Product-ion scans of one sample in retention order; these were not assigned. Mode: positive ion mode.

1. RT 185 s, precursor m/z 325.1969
111.0832:42 116.9868:52 137.0633:105 142.0651:46 143.0999:39 177.0821:41 182.0229:52 183.1120:55 215.0879:59 219.0218:41 265.0777:41 269.0668:42 298.0466:52 303.2879:52 306.1411:44 323.1527:61 323.1851:418 325.1985:999

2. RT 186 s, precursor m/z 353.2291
80.0536:40 145.0349:35 181.0786:33 191.1035:28 203.0695:30 223.1406:29 264.1086:30 282.1048:30 309.2061:32 320.1052:31 335.1805:48 335.2279:86 336.0518:28 336.2213:48 349.0043:30 351.1779:285 351.2121:195 353.2315:999

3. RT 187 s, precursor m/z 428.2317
143.1098:54 165.0862:60 186.0905:62 189.0398:64 210.1111:62 239.0630:115 276.0089:66 293.1449:58 297.1479:60 333.0983:68 350.0834:60 366.0674:62 371.9662:56 383.1449:54 395.2667:60 417.7509:86 425.2842:64 428.2309:999

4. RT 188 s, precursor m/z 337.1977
145.0992:23 159.0653:24 165.0916:27 213.0407:21 240.1403:23 250.0438:28 257.1057:24 267.3040:27 292.1230:23 296.1621:20 301.0676:23 303.0714:26 304.1177:30 310.1030:29 313.0595:22 333.0381:21 335.1834:94 337.1987:999

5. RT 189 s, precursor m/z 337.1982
97.0652:54 181.0435:27 188.0740:44 191.0794:26 199.0655:31 211.1102:30 235.0927:32 242.1017:27 248.1017:29 259.1324:44 267.0924:29 276.1307:29 279.0869:31 299.1222:37 319.1749:50 334.0752:46 335.1819:138 337.1986:999

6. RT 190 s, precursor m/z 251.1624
84.9501:27 99.0457:39 125.0953:26 126.9952:35 139.0722:38 142.0792:44 155.1055:34 166.0660:27 173.0218:45 173.0942:36 189.1018:40 193.0836:43 195.1191:34 209.1331:34 214.1066:65 218.0208:32 247.0860:87 251.1630:999

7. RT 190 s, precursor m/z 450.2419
177.1042:65 210.1154:70 225.0267:56 236.0958:70 249.0303:63 251.1715:61 267.1372:91 291.1020:56 303.0737:70 312.3155:59 326.9639:65 336.0719:59 351.9996:82 395.2450:84 435.2304:56 447.1959:59 447.2719:94 450.2469:999

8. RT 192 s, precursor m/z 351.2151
137.0581:41 162.0376:41 181.0464:47 187.1243:48 209.0685:98 215.0654:51 235.1024:60 249.1463:38 293.1386:111 312.0960:38 317.9019:38 329.0518:39 333.2071:114 341.1102:78 349.1133:53 349.1601:54 349.2044:98 351.2122:999

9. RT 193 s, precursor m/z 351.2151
145.0149:51 181.0557:43 191.0605:56 199.0613:40 209.0699:67 236.0905:39 276.1211:41 279.0755:37 279.1197:55 289.1256:37 293.1310:108 293.1685:67 307.1512:82 332.1231:43 349.1189:59 349.1671:109 349.1883:98 351.2122:999

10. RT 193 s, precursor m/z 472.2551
96.0434:76 166.0835:115 189.0556:91 189.0750:73 207.1063:97 210.1062:91 249.0309:73 333.1622:117 355.1548:70 357.1019:81 377.0276:86 413.1642:104 451.0502:78 458.1688:73 469.0462:70 469.3372:76 469.7477:123 472.2577:999

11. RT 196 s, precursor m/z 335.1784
105.0716:373 133.0987:328 148.0785:432 175.1116:358 177.0866:328 180.0184:358 181.0449:388 205.9744:447 215.1425:343 219.0554:492 225.0210:343 239.0955:403 255.0458:537 275.1329:343 277.1374:343 279.0142:343 318.1861:403 333.1647:999

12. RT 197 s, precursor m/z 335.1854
109.0584:36 145.0603:33 145.1015:41 161.0835:39 168.1077:33 179.0555:36 179.0871:36 182.0424:36 198.0470:32 214.9987:38 223.0926:39 241.0905:33 249.1546:49 264.0802:40 333.1571:85 333.1973:45 333.3911:36 335.1832:999

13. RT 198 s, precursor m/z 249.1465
146.0684:137 155.0576:102 159.0035:67 161.0203:86 168.0737:92 175.1036:57 189.1680:70 194.0073:54 199.0629:86 200.0567:105 225.0352:64 246.0903:64 249.1467:999

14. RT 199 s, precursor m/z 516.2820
109.1022:88 133.0854:114 135.1147:61 166.0888:78 188.1022:67 193.1621:90 211.1695:250 240.0471:82 249.1421:111 266.0302:76 285.1057:74 288.7332:101 322.0553:72 501.3209:90 505.3115:99 513.2198:107 513.7741:130 516.2868:999

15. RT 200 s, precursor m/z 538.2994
87.0427:62 133.0838:117 135.0809:79 181.0688:83 201.0347:62 245.9696:91 251.0548:67 267.1192:67 273.9905:83 344.9851:72 363.1853:62 373.0993:69 419.1795:62 460.1128:62 521.2990:62 535.2828:102 535.7953:126 538.3033:999

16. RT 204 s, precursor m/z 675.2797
151.0382:999 152.0354:77 181.0481:121 258.0548:85 258.0865:80 272.9939:102 308.2837:93 313.0935:395 314.0889:137 321.1703:85 354.0426:82 365.0984:88 365.2437:77 397.0510:77 407.1937:77 410.9266:82 450.0366:77 660.7411:110

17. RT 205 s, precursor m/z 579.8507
89.0629:639 167.1387:579 181.1205:799 182.0989:619 221.0209:599 236.0680:679 239.0857:659 264.1023:679 276.1472:599 339.1139:699 395.1752:639 414.0367:659 437.2139:639 444.1460:819 494.0697:599 536.1951:639 571.8345:999 577.3320:899

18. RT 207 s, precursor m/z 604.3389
133.0833:80 182.9988:106 183.0997:106 211.0784:86 281.0446:93 283.1604:120 289.1183:80 337.1978:83 343.2646:113 361.0599:120 377.2084:136 381.1912:139 383.1680:93 447.2512:83 485.1734:96 511.5772:116 602.3249:83 604.3347:999

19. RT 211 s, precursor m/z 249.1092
83.0853:62 87.0504:52 111.0783:70 117.0566:46 122.0371:68 148.0466:44 158.0534:79 165.0462:44 173.0966:66 199.0280:52 200.0978:62 207.1327:56 218.0100:54 234.1019:44 238.8116:68 241.1017:46 245.0749:104 249.1120:999

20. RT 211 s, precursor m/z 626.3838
133.0875:83 212.9143:101 248.9132:65 268.9401:52 353.9602:54 394.9690:45 476.9883:61 479.0155:51 541.0099:102 622.0268:92 623.0315:999 623.9465:43 624.0343:290

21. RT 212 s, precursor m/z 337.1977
125.0949:45 183.1405:57 189.0766:65 205.0765:88 223.0957:37 225.1116:39 235.1595:63 249.0591:45 273.0998:42 277.1806:41 279.0659:41 283.1684:37 319.0261:47 319.1992:44 335.1325:104 335.1824:350 335.2218:65 337.2000:999

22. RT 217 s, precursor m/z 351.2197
81.0744:97 95.0460:77 140.0642:86 147.1142:71 153.0944:80 157.1013:71 163.1170:80 170.0406:71 176.0023:71 217.1610:100 237.1188:71 251.1296:80 251.1699:74 307.0974:80 316.2016:106 331.2253:77 349.1577:108 349.2017:999

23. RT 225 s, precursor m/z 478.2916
99.0411:146 121.1054:109 137.0948:109 159.1179:119 177.1145:153 199.1404:109 204.1368:122 209.1514:150 248.1368:116 251.1632:999 252.1648:235 256.1571:116 329.0885:160 417.2272:139 459.8951:112 461.2786:150 475.2401:126 476.2666:163

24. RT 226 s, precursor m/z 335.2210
123.1147:68 126.0957:83 127.0772:57 135.0840:59 138.0436:68 161.0974:61 189.9985:65 197.0520:74 251.0470:79 277.1232:102 277.1819:87 313.2033:68 315.1430:65 317.2136:76 317.6753:65 333.1642:137 333.1948:109 335.2169:999

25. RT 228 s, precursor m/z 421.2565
83.0860:78 89.0608:76 131.0637:76 151.0686:78 154.0921:78 169.0778:84 190.0565:84 191.1387:87 270.0389:104 303.1086:81 327.9935:76 336.6863:81 381.1440:87 405.2057:87 419.1640:98 419.2082:232 419.2431:484 421.2522:999

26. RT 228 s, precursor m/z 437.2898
89.0626:77 97.0592:107 107.0754:80 193.1629:80 199.1302:113 217.1502:133 249.1319:89 265.1173:80 275.0896:83 301.1577:104 354.6648:92 359.1898:104 380.2132:80 417.2461:119 434.2653:110 435.2337:691 435.2758:670 437.2853:999

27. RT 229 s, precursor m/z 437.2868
121.1191:205 123.0815:71 145.0197:48 177.1106:53 181.1201:50 205.0200:57 275.1693:48 284.8551:61 320.1586:53 327.1035:57 337.1965:64 383.0709:82 390.0492:59 417.2591:68 434.2501:66 435.2400:337 435.2738:500 437.2856:999

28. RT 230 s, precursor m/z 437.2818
81.0713:82 89.0586:79 123.0451:82 143.1052:82 144.9766:148 165.0195:82 213.1300:120 217.1048:82 225.1585:79 270.0826:89 285.9529:96 330.9481:127 393.2163:82 399.1873:93 409.0883:134 419.1665:110 419.2697:117 435.2650:999

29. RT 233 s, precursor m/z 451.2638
125.0605:72 126.0874:97 177.1137:69 221.0352:77 233.1160:83 251.0755:135 263.0889:86 291.1154:91 335.1858:204 349.1663:121 370.1550:86 385.0908:77 393.2231:86 421.2010:77 449.1948:265 449.2516:638 449.2989:179 451.2660:999

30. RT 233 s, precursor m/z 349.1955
95.0187:54 102.0622:41 151.0078:41 171.0447:49 183.1051:64 215.1648:51 243.0302:46 268.2329:44 287.0877:83 291.1547:57 294.1506:52 300.1811:51 312.9735:57 320.9429:42 330.1164:42 334.2492:64 347.2227:49 349.1997:999

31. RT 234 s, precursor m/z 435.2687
89.0589:172 109.0672:83 181.0737:86 183.1418:104 184.0928:95 192.0386:89 237.1563:92 248.0755:104 251.1358:119 387.2129:113 389.1859:119 395.0706:95 401.2157:122 417.2559:113 433.2188:202 433.2526:338 433.7375:145 435.2692:999

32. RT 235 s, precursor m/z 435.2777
123.0462:400 137.0999:560 149.0955:413 171.0864:453 213.1148:387 222.0966:373 224.1240:373 243.1476:400 271.0500:387 308.1026:453 333.1678:426 351.0020:426 377.2023:653 378.2385:493 379.1409:426 417.2227:520 433.2187:520 433.2604:999

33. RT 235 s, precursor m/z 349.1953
95.0423:582 107.0879:520 125.0953:894 133.1015:562 143.0771:541 145.1014:520 151.0966:978 162.0018:437 193.0513:520 213.1644:458 236.9230:437 242.0847:500 247.1270:437 320.1824:500 328.0625:874 331.1971:541 341.0930:520 347.2113:999

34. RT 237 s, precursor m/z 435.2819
153.0776:330 167.0795:272 190.9613:301 225.0128:252 229.1523:291 241.0826:272 249.0792:252 285.1488:262 306.1889:262 319.1560:475 325.2284:320 377.2179:485 384.2345:262 398.1506:407 401.2215:427 424.0878:291 433.2265:999 433.2541:824

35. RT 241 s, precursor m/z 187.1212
95.0836:81 113.9558:73 128.9550:61 140.9869:50 143.0740:56 150.9573:73 163.0015:56 163.0774:92 164.1210:109 165.0058:81 166.0116:92 167.0693:84 169.0168:89 169.0872:64 174.1208:64 177.0016:73 187.1203:999

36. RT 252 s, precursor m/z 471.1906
171.0278:80 189.0531:118 209.0547:96 222.0502:65 224.1122:65 227.0589:188 245.0680:309 246.0748:76 251.1284:65 252.1001:92 263.0816:315 265.0562:76 316.1054:63 357.9211:61 358.2198:63 384.1718:61 410.1469:61 471.1896:999

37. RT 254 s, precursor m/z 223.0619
97.0677:525 105.0320:305 117.9365:355 119.0847:457 127.1111:474 163.0648:558 168.9883:372 181.0529:440 196.9787:542 202.9820:389 203.1126:660 207.0360:999 209.0127:406 212.0182:558 219.0087:423

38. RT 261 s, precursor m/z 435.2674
131.0834:53 190.1015:49 192.8914:60 214.1132:47 241.0763:64 243.0519:55 245.9418:45 249.1647:49 249.1800:66 263.0897:60 320.1523:55 375.2129:49 385.6525:64 403.1974:53 433.1645:53 433.2269:213 433.2587:339 435.2705:999

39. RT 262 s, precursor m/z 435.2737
123.0427:44 124.0752:53 151.0704:50 169.0516:40 219.1029:47 278.1437:42 290.1259:56 291.0823:56 292.9729:44 319.1519:44 376.2201:42 380.1895:42 381.2628:45 417.2652:45 419.1590:42 433.2203:281 433.2519:292 435.2748:999

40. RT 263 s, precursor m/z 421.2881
123.0413:65 127.0689:68 171.0372:85 175.1082:65 191.1078:68 195.0987:65 199.9865:78 201.0053:73 215.0614:68 247.1119:90 271.0962:68 277.1902:70 294.1638:73 301.1722:65 361.2408:83 364.1592:65 419.2426:432 421.2912:999

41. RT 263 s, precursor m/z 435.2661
123.0408:58 157.0521:78 173.0969:54 205.0442:54 227.1270:49 247.0945:85 252.9701:49 267.1307:87 297.1010:58 319.0272:72 320.1545:121 331.2101:54 389.2320:52 391.8690:58 401.1153:74 417.2631:81 433.2609:244 435.2723:999

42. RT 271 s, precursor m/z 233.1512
118.9964:73 136.0549:100 151.0735:55 162.0856:70 172.9902:58 183.0636:88 190.1152:85 192.9803:61 193.0238:67 193.0946:64 196.0087:61 214.0876:70 217.0378:82 225.1145:67 231.0831:100 233.1494:999

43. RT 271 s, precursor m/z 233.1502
109.0253:66 119.0842:46 138.0981:76 155.0034:39 168.0880:50 170.9597:44 171.0281:44 179.0058:80 189.0000:78 207.0555:62 211.0326:41 212.9501:57 218.1039:78 221.1109:66 223.0895:46 233.1505:999

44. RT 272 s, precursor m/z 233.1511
121.1002:72 152.9415:54 153.0506:82 154.0871:95 161.0282:77 180.0963:77 221.1180:67 222.1012:74 223.1102:67 233.1498:999

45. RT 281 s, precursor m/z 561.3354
75.0426:454 227.1644:454 238.9870:530 239.0160:454 274.1990:439 274.9303:484 275.0446:590 370.9116:439 447.2673:469 463.0416:500 504.3037:696 523.1744:484 523.2883:454 541.2891:863 546.3255:515 558.2935:620 559.2803:999 559.3329:817

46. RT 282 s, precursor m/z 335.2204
113.0618:109 132.9695:64 135.0772:67 135.1160:70 143.0344:83 151.0351:64 207.0962:86 221.1061:64 235.1166:96 241.1212:89 243.1318:64 259.0753:64 284.9853:70 289.2585:67 299.2048:67 312.1730:124 333.1978:358 335.2173:999

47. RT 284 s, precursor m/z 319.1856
101.0685:63 119.0867:61 159.1172:94 167.0367:63 198.9573:101 222.1492:71 241.0391:48 246.0376:48 253.1765:84 256.0961:76 266.1216:96 267.0938:68 281.1779:63 281.9175:74 316.1211:96 317.1769:51 317.2074:48 319.1869:999

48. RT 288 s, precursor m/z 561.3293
190.0818:106 213.1133:248 227.1272:173 231.1249:139 245.1303:142 355.2198:128 356.2143:134 373.2236:111 387.2493:248 401.2169:381 415.2295:114 463.2654:114 505.3194:114 525.3162:206 543.3183:596 558.2983:175 559.3245:498 561.3369:999

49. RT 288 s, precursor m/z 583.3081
127.1146:102 193.1200:76 217.1308:76 333.2101:99 349.9839:82 367.8871:96 393.2047:76 395.2039:157 414.6648:93 417.0361:79 480.9923:90 490.1602:76 546.1547:102 580.3581:117 581.0935:102 581.3112:125 581.3555:140 583.3093:999

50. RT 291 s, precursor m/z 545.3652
117.9986:386 174.1049:347 189.0902:360 209.1647:400 227.1299:453 301.0085:347 318.0377:400 372.1437:520 401.2353:373 406.2553:360 433.2941:386 466.0402:360 482.0443:360 487.2060:360 487.2955:440 502.0627:360 543.0618:453 543.3199:999

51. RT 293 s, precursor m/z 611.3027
117.0928:72 172.1045:80 181.0980:74 188.1019:80 211.0374:77 227.1133:100 263.0900:155 275.0198:94 310.8528:92 351.1934:86 423.1992:175 425.1521:69 433.2606:80 433.3273:69 469.1778:92 513.2812:72 567.0490:80 611.3082:999

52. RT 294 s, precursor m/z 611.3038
81.0717:78 89.0591:126 183.0333:103 227.1351:98 267.0246:89 294.1443:78 365.0414:95 419.1444:106 423.1935:106 471.1804:87 493.2090:81 512.0701:81 525.2946:98 580.1501:92 591.3165:100 595.3044:89 609.3227:145 611.3087:999

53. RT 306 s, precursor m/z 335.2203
121.0645:76 213.0370:86 235.0815:93 238.1159:96 252.9590:117 253.1219:96 258.9798:72 285.0852:114 290.1915:100 294.1134:110 300.1992:83 307.1711:114 307.7286:90 310.9017:90 318.0146:90 333.1583:124 333.2050:193 335.2220:999

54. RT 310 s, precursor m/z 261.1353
145.1065:684 146.9685:526 147.1170:604 168.0899:473 196.9063:999 206.0289:710 217.1950:552 232.1418:947 248.1409:526

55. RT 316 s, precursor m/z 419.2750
162.0270:76 171.0365:73 198.8992:108 212.9793:73 263.0867:101 279.0679:86 281.1382:79 293.1401:82 296.1622:95 301.0655:79 335.1791:95 356.1388:79 359.2296:79 387.2100:108 392.9696:92 401.2812:79 417.2590:200 419.2732:999

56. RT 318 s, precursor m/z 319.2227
135.0496:84 163.1131:62 171.0310:93 171.0531:90 183.1170:65 196.9474:65 199.1474:115 216.1457:104 226.0423:62 234.1439:109 240.2083:84 256.0934:90 274.2208:73 299.2376:107 306.1145:132 317.2120:326 317.6609:79 319.2253:999

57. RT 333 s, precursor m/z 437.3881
154.0039:81 157.0959:325 225.1511:87 286.1313:87 320.9698:84 357.1909:81 358.1529:112 402.6520:91 406.0251:97 407.1733:94 407.2178:81 421.0687:94 422.1741:125 435.2461:165 435.2799:175 435.3158:356 435.3723:231 437.3860:999

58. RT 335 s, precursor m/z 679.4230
89.0551:89 212.0019:138 229.0506:92 231.1387:105 321.6827:89 347.1725:122 404.6908:128 437.1815:112 492.3163:115 521.5266:99 616.2626:99 637.6185:95 649.0376:92 675.8507:89 676.4077:89 677.3902:125 677.4609:92 679.4144:999

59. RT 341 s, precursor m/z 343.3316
95.0820:77 136.9756:77 163.1102:84 193.1936:84 225.1929:84 241.1207:90 263.0829:77 282.2805:941 283.2918:74 284.2833:106 300.1741:64 306.1518:77 322.0770:77 324.0298:71 326.2931:74 335.1513:71 341.3166:80 343.3336:999

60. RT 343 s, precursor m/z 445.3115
127.0733:90 129.1263:96 153.0879:81 233.0262:102 259.1519:74 332.1294:74 332.1638:130 337.0023:78 365.1217:136 397.1424:84 401.1678:239 402.6626:78 419.1765:158 420.1809:90 424.9641:118 437.1943:208 443.1896:81 445.3137:999

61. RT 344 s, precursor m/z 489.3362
99.0800:102 184.0752:143 222.9755:124 356.0760:146 365.1551:140 383.1558:146 383.1927:102 401.1567:216 419.1765:961 420.1906:105 421.1686:134 421.1935:121 437.1830:426 442.1887:414 443.1931:127 460.1985:194 487.3373:130 489.3384:999

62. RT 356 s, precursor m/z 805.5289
136.9150:78 163.1184:90 243.0163:133 245.0755:90 257.2003:99 339.2539:99 367.1884:115 399.2156:81 407.2542:87 422.0783:84 433.3174:81 501.2964:93 505.0578:93 602.0233:109 621.3929:84 733.0482:130 753.7178:102 805.5357:999

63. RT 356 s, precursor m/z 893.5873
85.0633:51 156.0750:42 304.0967:47 313.2648:64 389.1964:41 443.3308:42 517.2988:47 637.5466:41 693.2239:54 754.3809:47 802.2469:42 825.9313:56 861.2865:47 889.5261:74 889.6373:51 890.6332:41 891.5601:42 893.5827:999

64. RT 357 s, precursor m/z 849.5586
184.0568:68 193.9850:101 227.1303:106 250.1471:82 316.6780:82 325.3020:82 460.1987:96 494.0325:90 516.2948:68 549.1647:93 571.1068:65 606.4407:71 688.1140:71 709.0591:65 723.0904:74 771.1730:71 846.5370:115 849.5484:999

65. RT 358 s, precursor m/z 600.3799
89.0590:83 99.1162:116 131.0683:112 151.1165:112 174.1043:103 177.1062:96 227.1263:83 287.2427:99 313.1465:93 352.2549:86 433.1846:96 541.3510:122 542.3216:86 578.9954:93 579.3398:99 589.8915:109 598.6936:112 600.3807:999

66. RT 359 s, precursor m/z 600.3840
175.0950:349 177.0147:125 207.2065:151 221.1370:185 225.1508:138 237.1099:151 266.8994:134 309.1924:155 312.1807:172 404.9700:129 422.7127:138 433.1923:224 495.0877:207 577.2374:288 597.8709:228 598.3907:194 598.8812:172 600.3783:999

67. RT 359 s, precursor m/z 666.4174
133.0816:79 184.0729:91 193.0400:82 315.6613:82 406.2548:82 430.1794:118 434.1913:79 549.6105:79 587.5953:106 640.3375:79 648.6812:82 655.3928:88 656.8186:100 663.4037:103 663.9147:118 663.9504:82 664.4046:120 666.4127:999

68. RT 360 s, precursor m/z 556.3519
87.0436:111 89.0610:294 109.0648:98 133.0845:257 178.9332:128 196.0849:101 227.1272:95 272.8951:101 333.2078:95 389.0831:101 421.1071:122 441.1491:159 495.9872:101 545.8599:108 549.2803:98 553.8522:165 554.3384:142 556.3503:999

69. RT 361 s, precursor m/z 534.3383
133.0833:70 177.1153:119 235.2134:67 250.1256:66 257.0800:72 276.1499:64 331.2108:67 350.1293:77 378.3565:66 403.0946:67 437.4420:64 490.6637:72 503.3074:72 523.8454:73 531.3684:177 531.4131:95 532.3767:119 534.3420:999

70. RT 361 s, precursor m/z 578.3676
101.0542:59 111.1165:59 153.1266:55 175.1073:53 177.1128:48 189.0305:52 237.1493:62 318.2253:50 343.2423:50 392.0990:59 422.1812:59 465.3095:59 514.5923:66 515.1326:50 519.3268:50 568.8735:57 575.3549:142 578.3660:999

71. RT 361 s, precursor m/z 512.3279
97.1024:55 158.0896:61 163.0102:82 166.0881:96 191.1415:57 221.1395:141 259.2001:64 305.1422:57 328.2385:80 450.2483:71 453.7913:98 474.2260:59 496.0226:121 500.7746:66 509.3220:64 509.8065:80 510.8121:57 512.3242:999

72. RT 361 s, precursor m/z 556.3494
125.0034:109 151.1066:97 166.0814:112 177.1074:91 221.1416:137 276.1523:88 278.3476:88 312.8777:109 357.1240:88 385.1839:125 465.2015:125 472.3834:149 479.1940:115 531.2070:88 545.8555:137 553.3456:131 554.6678:149 556.3506:999

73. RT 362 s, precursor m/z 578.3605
87.1052:65 155.0996:128 212.9589:89 221.1350:87 252.9003:63 262.1519:59 273.0863:78 357.9935:63 410.2354:63 447.2737:61 472.2124:65 498.2924:65 512.1395:61 541.3203:61 575.8658:80 576.3154:143 576.3553:65 578.3633:999

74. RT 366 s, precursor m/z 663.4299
117.0816:34 193.1148:36 198.9337:33 242.2687:33 277.2148:34 286.1183:34 367.2204:44 398.9312:39 433.1974:42 435.1394:34 513.3672:49 549.9930:39 576.2664:34 615.6937:37 654.8124:34 660.2499:34 661.4677:49 663.4312:999
